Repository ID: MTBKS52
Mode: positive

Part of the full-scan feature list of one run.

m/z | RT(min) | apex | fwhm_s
141.963 | 5.34 | 3.6e1 | 7
211.096 | 5.34 | 1.6e1 | 4
799.170 | 5.35 | 2.6e1 | 3
948.456 | 5.35 | 1.3e1 | 4
845.208 | 5.36 | 5.2e1 | 3
195.140 | 5.37 | 5.3e1 | 3
133.104 | 5.37 | 1.7e1 | 3
128.955 | 5.40 | 5.6e1 | 7
835.256 | 5.40 | 4.1e1 | 4
836.283 | 5.40 | 2.2e1 | 4
158.003 | 5.40 | 2.1e1 | 12
115.967 | 5.40 | 1.3e1 | 3
117.936 | 5.40 | 1.3e1 | 6
186.959 | 5.41 | 3.4e1 | 25
285.167 | 5.42 | 1.3e1 | 4
520.235 | 5.44 | 3.9e1 | 6
112.017 | 5.45 | 2.1e1 | 4
261.074 | 5.45 | 1.9e1 | 4
719.213 | 5.47 | 5.3e1 | 4
659.199 | 5.48 | 5.9e1 | 3
175.152 | 5.50 | 4.5e1 | 5
175.148 | 5.50 | 3.8e1 | 4
744.209 | 5.51 | 4.8e1 | 3
773.258 | 5.51 | 1.5e1 | 3
401.152 | 5.53 | 1.8e1 | 3
331.083 | 5.54 | 5.6e1 | 3
711.195 | 5.54 | 5.4e1 | 4
771.209 | 5.54 | 3.6e1 | 6
671.193 | 5.54 | 3.5e1 | 4
680.195 | 5.54 | 2.0e1 | 4
516.152 | 5.55 | 5.0e1 | 2
755.263 | 5.55 | 3.2e1 | 3
761.213 | 5.56 | 2.4e1 | 4
760.237 | 5.56 | 2.0e1 | 6
111.982 | 5.56 | 1.9e1 | 5
317.250 | 5.57 | 4.4e1 | 4
835.266 | 5.57 | 3.8e1 | 3
715.200 | 5.57 | 3.6e1 | 3
635.289 | 5.58 | 4.7e1 | 4
802.220 | 5.58 | 3.0e1 | 3
299.239 | 5.58 | 2.0e1 | 3
115.969 | 5.58 | 1.6e1 | 5
613.300 | 5.58 | 1.6e1 | 4
435.260 | 5.58 | 1.4e1 | 3
666.212 | 5.59 | 5.0e1 | 3
271.190 | 5.59 | 4.2e1 | 3
557.155 | 5.59 | 2.8e1 | 4
169.981 | 5.62 | 1.5e1 | 16
115.965 | 5.63 | 1.7e1 | 13
720.227 | 5.65 | 3.2e1 | 3
493.141 | 5.65 | 3.0e1 | 4
563.287 | 5.65 | 2.6e1 | 4
159.965 | 5.65 | 1.5e1 | 4
139.990 | 5.65 | 1.3e1 | 3
721.218 | 5.65 | 1.3e1 | 5
112.960 | 5.67 | 1.4e1 | 10
111.984 | 5.68 | 2.5e1 | 14
429.116 | 5.69 | 2.7e1 | 3
743.257 | 5.69 | 1.4e1 | 3
419.153 | 5.69 | 1.3e1 | 4
739.178 | 5.71 | 5.3e1 | 4
769.205 | 5.71 | 2.6e1 | 4
711.190 | 5.72 | 3.4e1 | 4
671.198 | 5.73 | 1.4e1 | 4
285.167 | 5.74 | 1.9e1 | 4
115.967 | 5.74 | 1.5e1 | 7
128.953 | 5.76 | 5.7e1 | 59
158.005 | 5.78 | 1.5e1 | 6
114.972 | 5.78 | 1.4e1 | 6
331.080 | 5.80 | 3.3e1 | 4
451.254 | 5.80 | 2.2e1 | 4
331.086 | 5.81 | 4.2e1 | 5
156.971 | 5.81 | 1.5e1 | 3
635.278 | 5.82 | 3.8e1 | 2
115.964 | 5.83 | 1.4e1 | 6
186.960 | 5.84 | 3.5e1 | 14
141.961 | 5.85 | 4.4e1 | 62
111.987 | 5.87 | 2.0e1 | 5
227.029 | 5.88 | 3.3e1 | 4
111.983 | 5.88 | 2.0e1 | 8
165.025 | 5.88 | 1.7e1 | 4
171.154 | 5.89 | 1.7e1 | 4
775.204 | 5.90 | 2.2e1 | 4
169.977 | 5.90 | 2.0e1 | 4
121.029 | 5.92 | 3.7e1 | 3
237.956 | 5.93 | 5.8e1 | 4
329.988 | 5.94 | 6.1e1 | 4
139.038 | 5.94 | 5.6e1 | 6
233.986 | 5.94 | 2.8e1 | 3
278.988 | 5.94 | 1.6e1 | 4
358.139 | 5.94 | 4.9e1 | 4
340.135 | 5.94 | 2.4e1 | 3
689.213 | 5.94 | 2.2e1 | 5
111.987 | 5.95 | 1.6e1 | 4
145.928 | 5.99 | 1.5e1 | 7
154.993 | 6.01 | 1.6e1 | 5
282.059 | 6.02 | 2.1e1 | 4
186.961 | 6.05 | 3.5e1 | 3
631.172 | 6.05 | 2.4e1 | 3
469.113 | 6.07 | 3.2e1 | 5
775.202 | 6.07 | 3.0e1 | 3
660.211 | 6.07 | 3.0e1 | 5
111.983 | 6.07 | 2.5e1 | 6
681.187 | 6.07 | 1.7e1 | 4
776.218 | 6.08 | 1.5e1 | 3
159.971 | 6.08 | 1.5e1 | 3
659.200 | 6.10 | 6.1e1 | 5
671.201 | 6.11 | 5.6e1 | 3
761.199 | 6.11 | 2.5e1 | 5
761.184 | 6.12 | 2.5e1 | 4
158.003 | 6.12 | 1.4e1 | 6
331.086 | 6.14 | 3.2e1 | 6
629.134 | 6.16 | 3.4e1 | 3
100.507 | 6.16 | 1.5e1 | 9
211.134 | 6.16 | 2.3e1 | 3
283.146 | 6.16 | 1.5e1 | 7
141.960 | 6.17 | 4.1e1 | 15
182.982 | 6.17 | 1.4e1 | 6
186.959 | 6.18 | 4.2e1 | 11
171.997 | 6.18 | 1.6e1 | 9
478.149 | 6.21 | 1.7e1 | 6
159.963 | 6.22 | 1.6e1 | 7
823.342 | 6.22 | 1.3e1 | 4
115.964 | 6.22 | 1.8e1 | 10
557.165 | 6.24 | 4.6e1 | 5
659.190 | 6.24 | 2.8e1 | 5
801.226 | 6.24 | 2.1e1 | 4
115.074 | 6.26 | 2.9e1 | 4
171.996 | 6.26 | 1.3e1 | 7
115.079 | 6.27 | 1.9e1 | 5
154.994 | 6.27 | 1.8e1 | 4
255.018 | 6.27 | 1.8e1 | 4
175.153 | 6.28 | 1.3e1 | 3
691.223 | 6.29 | 1.8e1 | 2
509.144 | 6.30 | 2.9e1 | 6
711.181 | 6.30 | 1.8e1 | 5
302.251 | 6.31 | 1.6e1 | 4
179.145 | 6.32 | 3.7e1 | 5
257.229 | 6.32 | 2.2e1 | 5
431.133 | 6.32 | 1.9e1 | 7
399.203 | 6.33 | 5.4e1 | 4
481.311 | 6.33 | 5.3e1 | 4
209.153 | 6.33 | 2.3e1 | 3
161.131 | 6.33 | 2.2e1 | 4
301.253 | 6.33 | 3.9e1 | 5
161.136 | 6.33 | 1.9e1 | 3
684.385 | 6.33 | 1.3e1 | 5
413.145 | 6.34 | 2.4e1 | 4
112.958 | 6.34 | 1.3e1 | 15
714.282 | 6.35 | 2.9e1 | 2
669.184 | 6.35 | 2.6e1 | 3
110.020 | 6.35 | 1.7e1 | 6
670.179 | 6.35 | 1.3e1 | 5
457.110 | 6.37 | 2.9e1 | 5
442.260 | 6.37 | 2.1e1 | 5
439.113 | 6.37 | 1.4e1 | 4
447.219 | 6.38 | 4.7e1 | 4
478.154 | 6.38 | 2.7e1 | 4
548.293 | 6.38 | 1.6e1 | 5
186.956 | 6.39 | 3.9e1 | 8
556.162 | 6.39 | 3.0e1 | 6
778.241 | 6.39 | 2.2e1 | 3
281.227 | 6.40 | 2.6e1 | 4
605.288 | 6.40 | 2.5e1 | 4
798.283 | 6.40 | 1.4e1 | 4
177.055 | 6.41 | 2.1e1 | 5
600.333 | 6.41 | 1.5e1 | 4
874.176 | 6.42 | 3.1e1 | 4
195.136 | 6.44 | 1.9e1 | 2
169.981 | 6.44 | 1.4e1 | 5
145.936 | 6.45 | 1.4e1 | 4
149.133 | 6.45 | 1.3e1 | 2
115.966 | 6.47 | 2.3e1 | 10
166.088 | 6.47 | 2.1e1 | 4
419.100 | 6.48 | 5.2e1 | 4
269.136 | 6.49 | 5.0e1 | 5
405.121 | 6.49 | 1.9e1 | 2
729.207 | 6.50 | 2.8e1 | 5
321.181 | 6.50 | 1.7e1 | 5
114.967 | 6.52 | 1.6e1 | 5
111.982 | 6.56 | 2.7e1 | 7
171.997 | 6.56 | 1.9e1 | 10
141.964 | 6.58 | 4.8e1 | 4
112.964 | 6.60 | 1.5e1 | 4
315.233 | 6.60 | 3.2e1 | 6
549.303 | 6.61 | 3.6e1 | 6
800.297 | 6.61 | 2.6e1 | 5
115.964 | 6.61 | 1.6e1 | 3
186.962 | 6.62 | 4.4e1 | 8
111.987 | 6.62 | 2.4e1 | 11
269.133 | 6.62 | 1.6e1 | 3
156.974 | 6.63 | 1.4e1 | 6
110.018 | 6.64 | 2.2e1 | 28
158.009 | 6.64 | 1.4e1 | 4
169.981 | 6.66 | 1.8e1 | 11
115.966 | 6.69 | 1.6e1 | 8
186.958 | 6.71 | 4.2e1 | 5
241.883 | 6.75 | 1.4e1 | 5
169.977 | 6.76 | 1.6e1 | 4
156.969 | 6.76 | 1.4e1 | 7
113.963 | 6.77 | 5.3e1 | 5
186.956 | 6.78 | 3.7e1 | 7
158.007 | 6.78 | 1.5e1 | 6
285.172 | 6.80 | 4.7e1 | 7
111.982 | 6.80 | 3.1e1 | 3
112.958 | 6.80 | 1.5e1 | 5
186.960 | 6.81 | 3.5e1 | 6
139.987 | 6.81 | 1.3e1 | 4
111.985 | 6.83 | 2.8e1 | 5
115.963 | 6.83 | 1.7e1 | 8
100.507 | 6.86 | 1.7e1 | 8
141.961 | 6.87 | 4.5e1 | 24
115.968 | 6.89 | 1.7e1 | 5
169.977 | 6.89 | 1.6e1 | 3
271.193 | 6.91 | 2.0e1 | 4
186.960 | 6.93 | 3.9e1 | 9
110.021 | 6.93 | 1.3e1 | 5
169.981 | 6.94 | 1.8e1 | 4
600.321 | 6.97 | 1.7e1 | 3
415.159 | 6.98 | 2.2e1 | 4
111.986 | 6.98 | 2.0e1 | 7
112.957 | 6.98 | 1.4e1 | 7
599.308 | 6.99 | 5.6e1 | 4
112.016 | 7.00 | 3.6e1 | 46
557.163 | 7.00 | 2.7e1 | 5
115.965 | 7.01 | 2.4e1 | 16
171.997 | 7.01 | 1.5e1 | 6
169.976 | 7.02 | 1.6e1 | 4
285.170 | 7.03 | 2.7e1 | 5
557.171 | 7.03 | 2.1e1 | 4
497.146 | 7.04 | 3.9e1 | 6
158.002 | 7.04 | 1.6e1 | 4
100.509 | 7.06 | 1.8e1 | 9
110.018 | 7.07 | 2.0e1 | 18
154.994 | 7.08 | 1.7e1 | 5
139.991 | 7.09 | 2.0e1 | 4
186.960 | 7.09 | 3.4e1 | 5
529.159 | 7.10 | 1.8e1 | 3
601.330 | 7.11 | 1.3e1 | 4
712.201 | 7.13 | 2.2e1 | 4
385.154 | 7.14 | 5.5e1 | 7
213.153 | 7.14 | 2.5e1 | 4
708.375 | 7.14 | 1.8e1 | 3
307.089 | 7.15 | 4.8e1 | 8
374.291 | 7.15 | 4.7e1 | 6
257.190 | 7.15 | 3.6e1 | 5
681.425 | 7.15 | 2.8e1 | 3
159.118 | 7.15 | 2.6e1 | 9
133.101 | 7.15 | 2.2e1 | 7
487.335 | 7.15 | 1.3e1 | 2
679.444 | 7.15 | 5.4e1 | 4
360.274 | 7.15 | 4.4e1 | 7
346.259 | 7.15 | 2.0e1 | 6
135.117 | 7.16 | 2.5e1 | 3
549.140 | 7.16 | 2.0e1 | 2
149.132 | 7.17 | 5.2e1 | 7
712.377 | 7.17 | 4.4e1 | 4
715.364 | 7.17 | 3.2e1 | 5
375.295 | 7.17 | 1.4e1 | 3
121.102 | 7.17 | 1.3e1 | 3
732.353 | 7.18 | 1.7e1 | 2
301.066 | 7.18 | 1.5e1 | 5
679.431 | 7.19 | 4.2e1 | 4
177.132 | 7.20 | 2.6e1 | 5
133.106 | 7.20 | 1.3e1 | 5
557.171 | 7.22 | 2.2e1 | 7
425.184 | 7.24 | 3.9e1 | 5
528.153 | 7.27 | 3.3e1 | 4
111.986 | 7.30 | 2.5e1 | 13
115.966 | 7.31 | 2.1e1 | 18
112.016 | 7.32 | 3.1e1 | 16
139.994 | 7.32 | 1.6e1 | 6
169.979 | 7.34 | 2.2e1 | 5
100.508 | 7.34 | 1.7e1 | 9
156.974 | 7.35 | 1.6e1 | 4
528.163 | 7.36 | 3.8e1 | 6
171.993 | 7.38 | 1.6e1 | 15
401.175 | 7.39 | 1.8e1 | 8
112.958 | 7.39 | 1.3e1 | 11
186.958 | 7.40 | 4.6e1 | 33
110.019 | 7.42 | 2.2e1 | 25
100.509 | 7.43 | 1.7e1 | 14
226.179 | 7.44 | 1.5e1 | 5
241.888 | 7.46 | 1.5e1 | 3
169.977 | 7.47 | 1.4e1 | 8
111.521 | 7.47 | 1.4e1 | 7
145.932 | 7.49 | 1.5e1 | 5
143.960 | 7.49 | 1.3e1 | 5
258.884 | 7.49 | 1.3e1 | 5
323.088 | 7.51 | 3.4e1 | 3
147.119 | 7.52 | 5.6e1 | 7
283.060 | 7.52 | 2.7e1 | 6
156.964 | 7.52 | 1.7e1 | 3
112.959 | 7.52 | 1.5e1 | 10
165.129 | 7.53 | 6.0e1 | 9
211.137 | 7.53 | 2.0e1 | 4
111.984 | 7.54 | 2.0e1 | 5
685.450 | 7.55 | 2.6e1 | 3
211.130 | 7.55 | 2.0e1 | 5
177.130 | 7.56 | 4.1e1 | 4
151.113 | 7.56 | 1.5e1 | 5
720.396 | 7.56 | 1.4e1 | 3
388.164 | 7.56 | 1.4e1 | 6
612.300 | 7.57 | 5.9e1 | 7
213.148 | 7.57 | 3.4e1 | 3
267.073 | 7.57 | 3.4e1 | 4
386.174 | 7.57 | 2.0e1 | 4
683.472 | 7.58 | 4.6e1 | 3
159.119 | 7.58 | 4.5e1 | 8
259.206 | 7.58 | 1.6e1 | 7
107.086 | 7.59 | 1.3e1 | 3
171.103 | 7.59 | 1.9e1 | 4
278.225 | 7.61 | 4.1e1 | 10
196.140 | 7.61 | 2.8e1 | 9
376.303 | 7.62 | 4.9e1 | 8
213.152 | 7.62 | 3.4e1 | 5
367.151 | 7.62 | 2.7e1 | 5
719.414 | 7.63 | 3.6e1 | 5
267.069 | 7.63 | 3.4e1 | 6
348.277 | 7.63 | 2.0e1 | 9
387.169 | 7.64 | 4.8e1 | 9
712.400 | 7.64 | 1.9e1 | 3
569.360 | 7.64 | 1.3e1 | 5
603.318 | 7.65 | 3.0e1 | 3
596.323 | 7.65 | 2.2e1 | 4
167.142 | 7.65 | 1.7e1 | 10
133.102 | 7.66 | 3.9e1 | 10
135.120 | 7.66 | 3.6e1 | 10
362.292 | 7.66 | 3.1e1 | 7
162.139 | 7.67 | 5.4e1 | 9
600.313 | 7.67 | 4.4e1 | 5
268.080 | 7.67 | 2.7e1 | 3
496.222 | 7.67 | 2.1e1 | 5
167.147 | 7.67 | 2.0e1 | 5
865.388 | 7.68 | 1.3e1 | 4
119.086 | 7.69 | 3.9e1 | 9
239.068 | 7.69 | 1.9e1 | 6
487.230 | 7.70 | 2.2e1 | 7
237.149 | 7.70 | 5.7e1 | 9
227.128 | 7.71 | 4.1e1 | 7
270.085 | 7.71 | 2.2e1 | 8
105.070 | 7.72 | 2.3e1 | 9
452.225 | 7.72 | 1.7e1 | 7
121.101 | 7.75 | 2.6e1 | 9
268.080 | 7.75 | 2.4e1 | 3
280.092 | 7.75 | 2.2e1 | 4
485.241 | 7.76 | 4.5e1 | 7
171.996 | 7.79 | 1.4e1 | 3
115.965 | 7.80 | 2.0e1 | 12
145.933 | 7.80 | 1.6e1 | 3
171.992 | 7.82 | 1.8e1 | 4
139.993 | 7.84 | 1.8e1 | 4
112.960 | 7.85 | 1.4e1 | 13
158.005 | 7.85 | 1.3e1 | 6
100.508 | 7.86 | 1.9e1 | 12
169.978 | 7.86 | 1.8e1 | 8
639.239 | 7.89 | 5.5e1 | 5
505.276 | 7.89 | 3.3e1 | 4
682.274 | 7.89 | 1.8e1 | 3
171.996 | 7.90 | 1.6e1 | 3
111.981 | 7.91 | 2.4e1 | 5
141.967 | 7.91 | 4.3e1 | 6
513.282 | 7.91 | 2.7e1 | 4
552.325 | 7.93 | 1.9e1 | 7
485.294 | 7.94 | 1.7e1 | 5
145.936 | 7.97 | 1.4e1 | 8
128.955 | 7.97 | 5.6e1 | 5
154.991 | 7.97 | 2.0e1 | 20
568.329 | 7.98 | 5.1e1 | 8
283.244 | 7.98 | 4.7e1 | 8
679.265 | 7.98 | 2.7e1 | 7
641.242 | 7.98 | 1.9e1 | 8
514.294 | 7.98 | 1.5e1 | 7
257.228 | 7.99 | 5.4e1 | 11
159.970 | 7.99 | 1.6e1 | 6
169.977 | 7.99 | 1.4e1 | 5
283.248 | 8.00 | 4.7e1 | 4
111.985 | 8.01 | 2.5e1 | 24
636.215 | 8.01 | 2.0e1 | 3
302.255 | 8.02 | 2.7e1 | 11
532.306 | 8.02 | 2.3e1 | 8
241.889 | 8.02 | 1.6e1 | 7
186.956 | 8.06 | 4.6e1 | 4
241.882 | 8.07 | 1.3e1 | 4
186.961 | 8.08 | 4.3e1 | 17
112.960 | 8.08 | 1.3e1 | 3
115.966 | 8.13 | 2.2e1 | 6
301.253 | 8.13 | 2.6e1 | 4
549.306 | 8.13 | 2.4e1 | 3
169.980 | 8.13 | 2.3e1 | 19
159.967 | 8.13 | 1.6e1 | 5
111.520 | 8.14 | 1.3e1 | 27
143.962 | 8.17 | 1.4e1 | 10
241.890 | 8.18 | 1.8e1 | 10
145.934 | 8.19 | 2.0e1 | 6
141.965 | 8.21 | 4.8e1 | 5
139.988 | 8.21 | 2.2e1 | 9
141.961 | 8.29 | 4.7e1 | 47
158.010 | 8.31 | 1.5e1 | 4
158.003 | 8.35 | 1.5e1 | 7
